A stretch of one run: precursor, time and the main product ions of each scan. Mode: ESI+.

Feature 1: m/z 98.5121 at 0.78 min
87.003 (I=96)
96.018 (I=100)

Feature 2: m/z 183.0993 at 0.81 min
89.044 (I=8)
95.049 (I=7)
97.969 (I=13)
123.054 (I=6)
125.023 (I=8)
127.979 (I=6)
130.009 (I=9)
135.963 (I=8)
136.076 (I=9)
138.048 (I=7)
141.957 (I=25)
143.059 (I=7)
146.032 (I=7)
153.029 (I=7)
159.969 (I=16)
165.056 (I=12)
167.086 (I=7)
183.100 (I=100)

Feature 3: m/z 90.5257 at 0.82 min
79.017 (I=35)
88.025 (I=100)

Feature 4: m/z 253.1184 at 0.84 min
84.082 (I=7)
95.062 (I=6)
121.040 (I=10)
139.050 (I=14)
140.052 (I=7)
166.088 (I=7)
167.807 (I=7)
172.097 (I=9)
174.066 (I=8)
177.075 (I=7)
180.087 (I=14)
181.065 (I=7)
191.921 (I=8)
199.082 (I=8)
213.120 (I=7)
235.108 (I=17)
245.068 (I=9)
253.117 (I=100)

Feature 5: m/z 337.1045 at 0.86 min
133.092 (I=7)
139.047 (I=7)
144.079 (I=7)
146.059 (I=9)
158.090 (I=7)
171.088 (I=9)
180.074 (I=8)
181.082 (I=7)
188.068 (I=16)
190.948 (I=7)
193.099 (I=6)
195.077 (I=9)
203.141 (I=12)
205.098 (I=19)
208.100 (I=8)
256.201 (I=7)
296.999 (I=6)
337.106 (I=100)

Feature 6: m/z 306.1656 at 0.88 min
106.053 (I=43)
109.032 (I=39)
112.040 (I=35)
132.103 (I=74)
147.079 (I=59)
150.092 (I=34)
172.000 (I=36)
173.132 (I=44)
175.071 (I=100)
178.041 (I=37)
183.100 (I=35)
198.004 (I=39)
199.009 (I=37)
219.136 (I=93)
238.014 (I=34)
285.078 (I=35)
288.159 (I=65)
306.166 (I=82)

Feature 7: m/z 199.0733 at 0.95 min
83.057 (I=57)
95.048 (I=81)
98.072 (I=83)
105.070 (I=70)
121.100 (I=72)
139.079 (I=94)
158.960 (I=70)
159.062 (I=61)
162.037 (I=68)
166.057 (I=64)
167.114 (I=57)
176.060 (I=67)
180.092 (I=58)
180.135 (I=73)
181.086 (I=100)
182.083 (I=62)
186.070 (I=61)
188.068 (I=81)

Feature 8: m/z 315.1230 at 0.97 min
101.062 (I=12)
105.030 (I=10)
115.085 (I=16)
149.061 (I=100)
150.063 (I=16)
155.067 (I=11)
157.084 (I=93)
165.116 (I=11)
166.052 (I=12)
181.079 (I=16)
183.100 (I=15)
184.107 (I=10)
193.069 (I=11)
205.122 (I=10)
214.050 (I=10)
256.124 (I=11)
290.142 (I=10)
303.091 (I=11)

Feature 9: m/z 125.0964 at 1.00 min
80.991 (I=29)
81.077 (I=25)
84.960 (I=32)
101.028 (I=25)
102.968 (I=7)
107.087 (I=61)
108.090 (I=24)
109.061 (I=12)
109.900 (I=7)
112.028 (I=26)
115.036 (I=23)
125.094 (I=100)

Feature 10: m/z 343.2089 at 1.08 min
78.890 (I=13)
105.034 (I=21)
106.053 (I=13)
119.066 (I=12)
154.098 (I=14)
156.081 (I=14)
157.087 (I=13)
163.075 (I=78)
167.081 (I=14)
169.063 (I=12)
181.091 (I=13)
183.099 (I=100)
184.105 (I=17)
212.105 (I=13)
217.054 (I=14)
268.074 (I=14)
327.124 (I=13)
329.134 (I=14)

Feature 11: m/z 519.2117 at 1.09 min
159.127 (I=20)
181.078 (I=19)
188.071 (I=100)
189.071 (I=24)
199.099 (I=13)
205.097 (I=89)
206.100 (I=28)
206.134 (I=15)
217.077 (I=22)
246.149 (I=15)
290.182 (I=16)
315.164 (I=14)
318.122 (I=17)
374.056 (I=15)
419.033 (I=15)
468.192 (I=17)
498.485 (I=20)
517.128 (I=14)

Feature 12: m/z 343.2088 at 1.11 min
105.031 (I=19)
128.071 (I=10)
143.116 (I=12)
157.081 (I=32)
163.075 (I=62)
172.073 (I=10)
183.100 (I=100)
183.131 (I=15)
184.104 (I=17)
185.114 (I=17)
199.096 (I=11)
239.159 (I=18)
252.055 (I=10)
267.021 (I=10)
282.689 (I=11)
287.105 (I=10)
322.095 (I=9)
327.112 (I=9)

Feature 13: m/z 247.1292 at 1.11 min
89.027 (I=67)
107.059 (I=68)
114.093 (I=61)
115.040 (I=66)
143.116 (I=61)
158.085 (I=76)
167.063 (I=68)
167.082 (I=71)
174.068 (I=77)
186.114 (I=77)
187.103 (I=100)
190.073 (I=61)
201.008 (I=63)
204.929 (I=62)
206.103 (I=68)
229.130 (I=88)
230.153 (I=69)
231.123 (I=67)

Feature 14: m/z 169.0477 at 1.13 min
80.056 (I=33)
81.066 (I=39)
84.959 (I=39)
105.036 (I=43)
107.085 (I=40)
111.051 (I=41)
120.043 (I=36)
121.976 (I=39)
124.078 (I=34)
125.066 (I=42)
126.065 (I=40)
128.020 (I=34)
141.058 (I=36)
142.061 (I=56)
151.070 (I=49)
159.048 (I=47)
161.051 (I=41)
169.049 (I=100)

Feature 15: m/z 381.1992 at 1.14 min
86.868 (I=26)
118.069 (I=27)
129.111 (I=25)
159.076 (I=24)
183.102 (I=37)
188.074 (I=69)
205.096 (I=100)
206.102 (I=34)
219.100 (I=26)
222.103 (I=26)
223.097 (I=36)
223.122 (I=26)
233.081 (I=29)
234.865 (I=27)
251.043 (I=25)
252.077 (I=24)
281.083 (I=28)
319.101 (I=25)

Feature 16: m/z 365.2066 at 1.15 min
117.036 (I=4)
131.033 (I=4)
132.103 (I=4)
144.081 (I=5)
146.062 (I=4)
159.092 (I=9)
169.043 (I=4)
183.098 (I=8)
188.071 (I=44)
189.073 (I=19)
190.077 (I=4)
205.097 (I=100)
205.133 (I=6)
206.101 (I=18)
207.108 (I=4)
233.081 (I=13)
283.107 (I=4)
347.134 (I=7)

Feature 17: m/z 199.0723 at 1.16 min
91.053 (I=63)
97.085 (I=78)
99.047 (I=65)
101.060 (I=73)
105.035 (I=82)
105.867 (I=88)
121.062 (I=70)
127.040 (I=77)
133.071 (I=100)
140.069 (I=68)
143.035 (I=65)
144.043 (I=79)
153.054 (I=88)
158.080 (I=68)
170.076 (I=90)
175.116 (I=66)
179.005 (I=71)
191.101 (I=85)

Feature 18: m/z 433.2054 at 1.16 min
153.095 (I=13)
171.073 (I=14)
172.098 (I=15)
175.854 (I=17)
185.108 (I=13)
188.071 (I=100)
205.098 (I=80)
206.103 (I=25)
229.070 (I=16)
233.077 (I=20)
246.146 (I=13)
261.112 (I=13)
268.061 (I=13)
273.088 (I=15)
321.118 (I=16)
336.139 (I=13)
336.187 (I=13)
371.181 (I=13)

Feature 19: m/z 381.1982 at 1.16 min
110.073 (I=17)
179.093 (I=17)
183.097 (I=34)
188.072 (I=74)
189.075 (I=24)
205.098 (I=100)
210.078 (I=17)
219.054 (I=25)
221.041 (I=18)
222.079 (I=16)
223.096 (I=26)
237.104 (I=17)
248.043 (I=16)
251.131 (I=18)
252.072 (I=21)
262.131 (I=18)
325.114 (I=17)
333.212 (I=17)

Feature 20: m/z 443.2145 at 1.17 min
146.064 (I=37)
161.003 (I=31)
169.019 (I=38)
170.065 (I=42)
188.071 (I=100)
205.099 (I=64)
206.107 (I=64)
233.077 (I=67)
240.086 (I=37)
241.106 (I=35)
257.060 (I=45)
296.071 (I=35)
297.242 (I=32)
313.152 (I=34)
315.083 (I=32)
346.042 (I=31)
381.164 (I=37)
406.191 (I=34)

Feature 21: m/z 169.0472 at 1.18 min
87.026 (I=48)
107.970 (I=60)
108.094 (I=51)
116.964 (I=64)
118.047 (I=50)
121.969 (I=95)
128.019 (I=55)
138.036 (I=53)
141.085 (I=91)
145.059 (I=59)
146.995 (I=49)
149.955 (I=74)
151.073 (I=68)
152.950 (I=99)
154.054 (I=55)
159.074 (I=53)
161.051 (I=50)
169.049 (I=100)

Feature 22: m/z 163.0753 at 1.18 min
84.961 (I=28)
100.075 (I=32)
105.033 (I=38)
109.036 (I=24)
116.941 (I=18)
125.092 (I=22)
131.047 (I=27)
132.053 (I=35)
138.043 (I=32)
139.057 (I=27)
139.983 (I=20)
144.024 (I=27)
152.047 (I=33)
152.948 (I=24)
153.026 (I=28)
153.054 (I=29)
161.048 (I=30)
163.077 (I=100)

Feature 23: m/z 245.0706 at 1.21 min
105.038 (I=51)
119.053 (I=50)
129.097 (I=49)
132.080 (I=52)
156.111 (I=49)
167.050 (I=61)
167.073 (I=49)
171.074 (I=57)
174.144 (I=52)
175.077 (I=60)
180.096 (I=98)
181.086 (I=51)
187.039 (I=52)
188.073 (I=49)
193.058 (I=52)
199.068 (I=53)
217.074 (I=70)
245.070 (I=100)

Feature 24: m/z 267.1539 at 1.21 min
93.070 (I=47)
95.087 (I=38)
123.116 (I=46)
125.097 (I=48)
128.982 (I=38)
130.047 (I=43)
163.114 (I=40)
187.077 (I=40)
189.095 (I=49)
195.055 (I=43)
206.108 (I=51)
243.096 (I=43)
249.037 (I=65)
249.103 (I=39)
251.033 (I=39)
251.080 (I=42)
257.073 (I=49)
267.155 (I=100)

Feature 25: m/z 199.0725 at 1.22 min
117.060 (I=58)
118.047 (I=57)
137.062 (I=49)
141.056 (I=85)
146.040 (I=58)
151.968 (I=49)
152.077 (I=58)
154.130 (I=53)
162.102 (I=49)
167.050 (I=66)
171.033 (I=100)
171.091 (I=52)
173.083 (I=65)
179.045 (I=53)
181.054 (I=50)
182.061 (I=49)
187.026 (I=54)
199.075 (I=100)

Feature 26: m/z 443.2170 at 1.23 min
133.067 (I=26)
188.071 (I=100)
189.082 (I=30)
205.098 (I=83)
206.099 (I=40)
233.028 (I=31)
233.078 (I=38)
234.080 (I=26)
239.086 (I=26)
245.068 (I=34)
262.018 (I=27)
262.050 (I=25)
265.055 (I=26)
273.098 (I=25)
311.064 (I=29)
341.089 (I=41)
347.138 (I=28)
365.150 (I=34)

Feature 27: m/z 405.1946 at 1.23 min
90.054 (I=12)
118.068 (I=13)
178.123 (I=14)
188.071 (I=100)
199.066 (I=27)
199.888 (I=12)
205.097 (I=42)
205.126 (I=14)
227.058 (I=16)
230.082 (I=12)
233.081 (I=21)
243.089 (I=15)
245.066 (I=40)
263.074 (I=26)
359.173 (I=14)
361.168 (I=15)
403.152 (I=14)
405.200 (I=14)

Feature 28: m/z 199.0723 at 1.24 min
109.101 (I=21)
113.059 (I=21)
123.012 (I=21)
136.084 (I=31)
141.083 (I=22)
153.090 (I=22)
158.960 (I=26)
169.040 (I=24)
171.083 (I=64)
171.104 (I=23)
178.052 (I=25)
179.077 (I=26)
180.068 (I=22)
183.100 (I=21)
187.085 (I=48)
191.085 (I=33)
192.128 (I=36)
199.076 (I=100)

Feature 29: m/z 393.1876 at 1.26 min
118.066 (I=15)
133.098 (I=14)
163.030 (I=18)
171.085 (I=16)
181.046 (I=15)
183.099 (I=17)
188.070 (I=59)
189.070 (I=32)
205.098 (I=89)
206.104 (I=23)
219.067 (I=15)
233.078 (I=100)
234.082 (I=27)
254.061 (I=22)
261.063 (I=21)
261.115 (I=31)
263.123 (I=14)
312.997 (I=16)

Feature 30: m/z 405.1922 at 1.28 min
132.078 (I=20)
146.059 (I=21)
188.071 (I=100)
189.076 (I=12)
199.060 (I=18)
204.075 (I=12)
205.098 (I=95)
206.103 (I=26)
217.075 (I=20)
218.077 (I=14)
227.057 (I=16)
245.070 (I=27)
247.119 (I=13)
263.084 (I=12)
299.055 (I=11)
335.090 (I=13)
341.100 (I=12)
359.181 (I=16)

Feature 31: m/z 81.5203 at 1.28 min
79.016 (I=100)

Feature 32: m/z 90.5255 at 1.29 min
78.763 (I=12)
79.019 (I=48)
79.086 (I=30)
79.173 (I=39)
79.194 (I=21)
79.256 (I=9)
88.023 (I=100)
90.527 (I=41)

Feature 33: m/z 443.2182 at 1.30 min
105.066 (I=10)
146.068 (I=10)
149.061 (I=10)
170.058 (I=11)
188.071 (I=100)
189.079 (I=13)
205.097 (I=90)
206.100 (I=18)
225.070 (I=11)
228.964 (I=11)
233.074 (I=28)
262.134 (I=11)
267.162 (I=12)
303.001 (I=12)
343.288 (I=13)
343.679 (I=10)
363.154 (I=14)
441.327 (I=10)

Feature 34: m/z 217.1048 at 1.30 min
97.028 (I=35)
110.976 (I=37)
141.087 (I=51)
151.148 (I=33)
153.044 (I=43)
154.069 (I=54)
159.071 (I=34)
170.109 (I=33)
171.150 (I=34)
174.055 (I=36)
180.071 (I=36)
183.099 (I=80)
193.004 (I=35)
194.064 (I=34)
197.050 (I=34)
198.082 (I=34)
201.111 (I=33)
217.107 (I=100)

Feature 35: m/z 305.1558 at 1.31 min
97.004 (I=20)
128.071 (I=26)
143.109 (I=29)
173.099 (I=23)
185.086 (I=43)
198.057 (I=25)
199.066 (I=37)
210.083 (I=24)
231.051 (I=22)
244.104 (I=21)
245.072 (I=26)
246.072 (I=21)
247.092 (I=24)
263.077 (I=22)
263.107 (I=23)
277.011 (I=22)
280.993 (I=20)
305.159 (I=100)

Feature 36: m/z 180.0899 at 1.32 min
81.070 (I=32)
95.083 (I=29)
105.031 (I=61)
118.045 (I=34)
124.051 (I=42)
130.985 (I=29)
136.074 (I=38)
143.109 (I=34)
148.113 (I=28)
155.075 (I=28)
163.074 (I=36)
165.026 (I=38)
168.074 (I=34)
168.095 (I=57)
170.081 (I=29)
171.057 (I=34)
171.086 (I=35)
180.091 (I=100)

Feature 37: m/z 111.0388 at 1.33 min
83.086 (I=48)
87.002 (I=100)
88.025 (I=67)
90.006 (I=59)
91.867 (I=5)
97.029 (I=64)
99.016 (I=10)
109.038 (I=36)
111.039 (I=43)

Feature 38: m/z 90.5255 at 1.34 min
79.016 (I=100)
80.439 (I=22)
80.511 (I=11)
88.025 (I=63)
88.187 (I=13)
90.527 (I=42)

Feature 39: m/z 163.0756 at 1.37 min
85.030 (I=23)
105.031 (I=59)
105.072 (I=25)
109.061 (I=20)
111.045 (I=25)
125.993 (I=24)
129.909 (I=31)
130.063 (I=23)
131.867 (I=20)
139.066 (I=28)
139.979 (I=21)
143.998 (I=43)
144.066 (I=27)
146.097 (I=22)
147.064 (I=23)
151.041 (I=39)
153.066 (I=24)
163.078 (I=100)

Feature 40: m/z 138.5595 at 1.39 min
93.045 (I=21)
95.048 (I=14)
97.032 (I=28)
97.988 (I=14)
98.956 (I=15)
99.030 (I=22)
102.970 (I=15)
113.036 (I=21)
116.965 (I=22)
117.038 (I=22)
118.046 (I=16)
121.039 (I=100)
121.104 (I=22)
121.969 (I=15)
122.037 (I=14)
125.034 (I=24)
126.041 (I=15)
137.048 (I=25)

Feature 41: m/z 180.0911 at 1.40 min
95.975 (I=20)
106.049 (I=18)
109.039 (I=21)
118.008 (I=25)
121.838 (I=21)
124.051 (I=21)
125.100 (I=18)
127.054 (I=18)
157.059 (I=25)
158.082 (I=23)
159.091 (I=23)
167.027 (I=21)
167.853 (I=18)
168.033 (I=19)
168.090 (I=18)
170.062 (I=19)
171.084 (I=100)
180.092 (I=87)

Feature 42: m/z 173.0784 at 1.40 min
95.959 (I=26)
99.083 (I=32)
107.092 (I=22)
112.116 (I=26)
115.078 (I=27)
118.049 (I=30)
121.038 (I=34)
125.829 (I=24)
128.080 (I=34)
137.060 (I=24)
139.075 (I=22)
149.053 (I=28)
150.017 (I=39)
155.107 (I=71)
157.082 (I=25)
159.068 (I=26)
160.073 (I=23)
173.075 (I=100)

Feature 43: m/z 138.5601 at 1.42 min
88.026 (I=31)
93.031 (I=24)
93.070 (I=28)
95.045 (I=27)
95.064 (I=25)
97.958 (I=28)
97.992 (I=27)
98.952 (I=26)
111.046 (I=27)
111.080 (I=22)
116.965 (I=29)
116.986 (I=30)
117.036 (I=46)
120.972 (I=23)
121.040 (I=100)
126.045 (I=34)
129.077 (I=23)
136.065 (I=38)

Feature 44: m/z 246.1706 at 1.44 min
85.028 (I=23)
106.047 (I=24)
116.070 (I=23)
130.095 (I=27)
143.109 (I=24)
166.070 (I=24)
169.938 (I=23)
181.062 (I=28)
187.028 (I=26)
187.096 (I=33)
199.068 (I=52)
205.019 (I=26)
213.077 (I=26)
218.083 (I=39)
227.067 (I=22)
229.117 (I=34)
236.088 (I=26)
246.171 (I=100)

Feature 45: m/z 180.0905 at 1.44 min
102.945 (I=42)
105.032 (I=44)
109.040 (I=29)
118.048 (I=52)
123.081 (I=31)
124.050 (I=62)
127.054 (I=35)
130.034 (I=35)
131.056 (I=32)
131.982 (I=31)
132.053 (I=31)
137.092 (I=49)
157.077 (I=32)
159.087 (I=35)
168.072 (I=31)
171.087 (I=100)
175.846 (I=33)
180.090 (I=45)

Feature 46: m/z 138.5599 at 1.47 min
94.072 (I=43)
97.065 (I=36)
98.958 (I=29)
109.041 (I=64)
110.033 (I=73)
110.069 (I=31)
111.083 (I=48)
115.976 (I=31)
116.964 (I=60)
121.039 (I=100)
121.974 (I=30)
123.081 (I=40)
127.005 (I=45)
128.037 (I=40)
130.063 (I=34)
131.906 (I=32)
136.028 (I=28)
137.038 (I=51)

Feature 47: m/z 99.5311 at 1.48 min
88.021 (I=56)
97.026 (I=100)

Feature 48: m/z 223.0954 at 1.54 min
81.066 (I=16)
120.082 (I=16)
136.111 (I=16)
143.102 (I=16)
159.973 (I=18)
164.006 (I=18)
166.087 (I=33)
168.988 (I=19)
171.082 (I=16)
183.097 (I=17)
184.044 (I=20)
185.051 (I=21)
193.082 (I=20)
201.077 (I=26)
201.102 (I=18)
202.765 (I=16)
205.963 (I=19)
223.094 (I=100)

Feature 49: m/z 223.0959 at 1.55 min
104.054 (I=35)
117.053 (I=37)
120.084 (I=36)
121.031 (I=43)
135.012 (I=34)
159.086 (I=40)
165.130 (I=41)
166.055 (I=44)
166.085 (I=61)
166.996 (I=37)
177.095 (I=46)
179.080 (I=38)
180.089 (I=37)
181.034 (I=34)
192.078 (I=34)
211.154 (I=34)
217.077 (I=35)
223.095 (I=100)

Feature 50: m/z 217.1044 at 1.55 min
95.089 (I=22)
99.045 (I=20)
105.030 (I=23)
121.066 (I=18)
127.087 (I=20)
140.896 (I=23)
143.059 (I=22)
145.082 (I=18)
157.087 (I=37)
171.096 (I=22)
180.015 (I=21)
183.100 (I=34)
195.049 (I=20)
196.086 (I=34)
199.099 (I=26)
201.042 (I=19)
201.076 (I=19)
217.104 (I=100)

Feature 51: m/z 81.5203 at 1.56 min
79.017 (I=100)

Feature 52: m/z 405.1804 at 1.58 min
116.074 (I=27)
131.163 (I=22)
139.984 (I=23)
181.059 (I=39)
187.866 (I=28)
188.071 (I=76)
197.044 (I=25)
199.065 (I=49)
205.099 (I=74)
207.072 (I=23)
233.083 (I=22)
245.071 (I=100)
245.108 (I=27)
246.767 (I=28)
263.076 (I=47)
277.104 (I=23)
305.091 (I=25)
359.170 (I=24)

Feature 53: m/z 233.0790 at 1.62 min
87.098 (I=6)
132.103 (I=6)
151.097 (I=7)
159.064 (I=6)
172.091 (I=9)
173.065 (I=7)
193.060 (I=7)
196.047 (I=7)
197.009 (I=6)
200.073 (I=7)
201.096 (I=6)
204.073 (I=6)
206.088 (I=6)
215.130 (I=8)
218.074 (I=8)
222.139 (I=6)
231.102 (I=8)
233.079 (I=100)

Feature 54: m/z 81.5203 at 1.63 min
79.016 (I=100)

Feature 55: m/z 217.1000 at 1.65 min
97.064 (I=13)
105.034 (I=11)
107.877 (I=11)
138.092 (I=11)
139.026 (I=13)
144.080 (I=100)
160.992 (I=12)
165.093 (I=17)
171.091 (I=14)
183.102 (I=55)
183.137 (I=14)
198.093 (I=11)
199.106 (I=13)
200.003 (I=12)
200.129 (I=13)
201.115 (I=11)
207.057 (I=12)
217.102 (I=69)

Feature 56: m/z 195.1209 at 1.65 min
84.957 (I=89)
97.994 (I=92)
101.104 (I=69)
129.022 (I=76)
130.088 (I=95)
136.081 (I=70)
137.096 (I=73)
148.971 (I=64)
153.953 (I=72)
158.117 (I=89)
159.069 (I=70)
170.099 (I=70)
170.975 (I=100)
177.111 (I=72)
181.054 (I=76)
183.058 (I=89)
184.081 (I=82)
186.075 (I=93)

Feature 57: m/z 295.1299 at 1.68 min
119.086 (I=38)
120.079 (I=55)
121.086 (I=36)
124.031 (I=50)
136.075 (I=64)
145.111 (I=42)
166.082 (I=44)
181.079 (I=39)
194.064 (I=38)
218.071 (I=36)
220.096 (I=45)
229.045 (I=36)
230.121 (I=37)
232.097 (I=46)
235.045 (I=38)
236.141 (I=39)
265.101 (I=36)
295.129 (I=100)

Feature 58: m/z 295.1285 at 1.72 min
112.993 (I=53)
113.067 (I=67)
136.076 (I=50)
173.049 (I=63)
180.089 (I=56)
181.089 (I=53)
182.084 (I=61)
186.094 (I=100)
191.063 (I=53)
192.068 (I=52)
214.079 (I=55)
222.073 (I=61)
235.103 (I=64)
241.017 (I=53)
251.124 (I=57)
261.137 (I=60)
278.127 (I=77)
295.125 (I=91)

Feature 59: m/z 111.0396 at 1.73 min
84.069 (I=60)
87.002 (I=54)
88.004 (I=40)
88.024 (I=100)
96.004 (I=43)
97.030 (I=89)
100.027 (I=50)
103.928 (I=13)
111.043 (I=44)

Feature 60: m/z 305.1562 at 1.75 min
97.016 (I=15)
99.079 (I=13)
105.038 (I=16)
106.049 (I=15)
133.101 (I=16)
143.106 (I=24)
150.982 (I=16)
163.073 (I=14)
176.915 (I=15)
200.101 (I=13)
200.214 (I=17)
220.078 (I=14)
225.076 (I=13)
263.080 (I=22)
283.217 (I=18)
303.143 (I=14)
303.188 (I=25)
305.156 (I=100)

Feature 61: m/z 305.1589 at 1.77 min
97.004 (I=17)
116.071 (I=25)
133.094 (I=21)
134.059 (I=19)
137.101 (I=21)
172.093 (I=17)
181.051 (I=22)
186.181 (I=28)
202.123 (I=16)
215.081 (I=22)
217.933 (I=16)
228.068 (I=17)
236.098 (I=17)
245.066 (I=29)
247.048 (I=27)
277.107 (I=18)
287.083 (I=24)
305.157 (I=100)

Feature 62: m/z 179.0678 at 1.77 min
87.029 (I=34)
105.032 (I=53)
123.074 (I=29)
128.107 (I=32)
132.066 (I=41)
139.982 (I=30)
140.997 (I=38)
146.047 (I=37)
150.014 (I=32)
159.046 (I=32)
160.103 (I=31)
162.999 (I=31)
166.055 (I=32)
166.098 (I=29)
169.063 (I=37)
170.083 (I=34)
171.088 (I=40)
179.070 (I=100)

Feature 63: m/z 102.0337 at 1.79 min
79.017 (I=63)
84.957 (I=16)
85.076 (I=32)
88.023 (I=100)
91.029 (I=20)
97.027 (I=28)
97.128 (I=7)
100.031 (I=18)

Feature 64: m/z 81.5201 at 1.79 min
79.019 (I=100)

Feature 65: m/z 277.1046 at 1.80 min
95.085 (I=29)
98.060 (I=25)
105.079 (I=46)
118.092 (I=26)
125.103 (I=25)
161.026 (I=29)
164.080 (I=25)
165.062 (I=29)
191.087 (I=30)
193.013 (I=31)
196.069 (I=27)
202.078 (I=42)
211.032 (I=28)
232.135 (I=29)
233.086 (I=30)
247.098 (I=30)
251.074 (I=25)
277.104 (I=100)

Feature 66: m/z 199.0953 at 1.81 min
83.087 (I=25)
85.067 (I=24)
95.046 (I=21)
111.082 (I=22)
140.048 (I=29)
141.095 (I=22)
143.104 (I=21)
152.047 (I=24)
155.082 (I=23)
155.134 (I=28)
163.010 (I=21)
171.052 (I=22)
178.073 (I=22)
179.078 (I=25)
180.073 (I=21)
181.086 (I=43)
183.102 (I=38)
199.094 (I=100)

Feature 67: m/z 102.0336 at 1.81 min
79.017 (I=68)
81.921 (I=9)
85.030 (I=25)
88.024 (I=100)
88.094 (I=7)
90.026 (I=14)
91.884 (I=8)
97.031 (I=35)
100.033 (I=22)
102.036 (I=19)

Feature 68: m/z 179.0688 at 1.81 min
92.066 (I=50)
105.028 (I=73)
109.066 (I=56)
113.059 (I=44)
119.085 (I=60)
132.100 (I=50)
133.009 (I=49)
137.055 (I=45)
142.052 (I=59)
146.037 (I=58)
152.962 (I=43)
156.021 (I=51)
158.045 (I=51)
162.006 (I=46)
163.053 (I=51)
170.077 (I=44)
171.083 (I=60)
179.070 (I=100)

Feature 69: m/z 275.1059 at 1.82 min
84.049 (I=42)
130.065 (I=40)
136.074 (I=47)
137.059 (I=64)
155.114 (I=50)
159.093 (I=66)
173.125 (I=44)
174.047 (I=43)
184.074 (I=39)
194.142 (I=49)
199.090 (I=53)
207.008 (I=51)
239.055 (I=41)
239.092 (I=79)
241.162 (I=46)
242.049 (I=45)
257.148 (I=42)
275.107 (I=100)

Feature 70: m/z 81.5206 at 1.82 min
79.016 (I=68)
79.118 (I=18)
79.518 (I=100)
80.015 (I=49)

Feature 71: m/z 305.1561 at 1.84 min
87.048 (I=14)
97.001 (I=18)
111.023 (I=22)
111.106 (I=13)
115.089 (I=13)
127.081 (I=13)
137.058 (I=19)
165.066 (I=16)
178.097 (I=14)
187.110 (I=14)
189.078 (I=15)
195.081 (I=14)
229.091 (I=14)
229.133 (I=15)
246.177 (I=13)
247.070 (I=14)
263.078 (I=13)
305.158 (I=100)

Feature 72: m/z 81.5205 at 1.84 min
79.018 (I=100)

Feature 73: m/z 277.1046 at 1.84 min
95.091 (I=30)
118.087 (I=28)
157.982 (I=27)
159.090 (I=38)
185.132 (I=28)
187.148 (I=26)
193.072 (I=34)
200.068 (I=26)
202.055 (I=25)
216.129 (I=29)
230.987 (I=29)
236.052 (I=27)
242.105 (I=25)
254.057 (I=25)
258.131 (I=27)
259.156 (I=25)
267.121 (I=28)
277.107 (I=100)

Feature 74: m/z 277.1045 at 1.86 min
86.097 (I=28)
91.055 (I=33)
116.016 (I=26)
116.039 (I=48)
139.078 (I=29)
171.052 (I=27)
179.096 (I=38)
216.122 (I=44)
220.066 (I=29)
221.114 (I=30)
239.089 (I=27)
246.049 (I=29)
259.054 (I=27)
265.033 (I=31)
267.053 (I=28)
269.071 (I=27)
275.109 (I=42)
277.107 (I=100)

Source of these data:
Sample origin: Homo sapiens
Acquired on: maXis (Bruker Daltonics maXis series)
Preparation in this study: Stool swab extraction in 96-well plates; C18 reversed-phase LC-MS/MS, positive mode, maXis QTOF.
Material: human stool
Data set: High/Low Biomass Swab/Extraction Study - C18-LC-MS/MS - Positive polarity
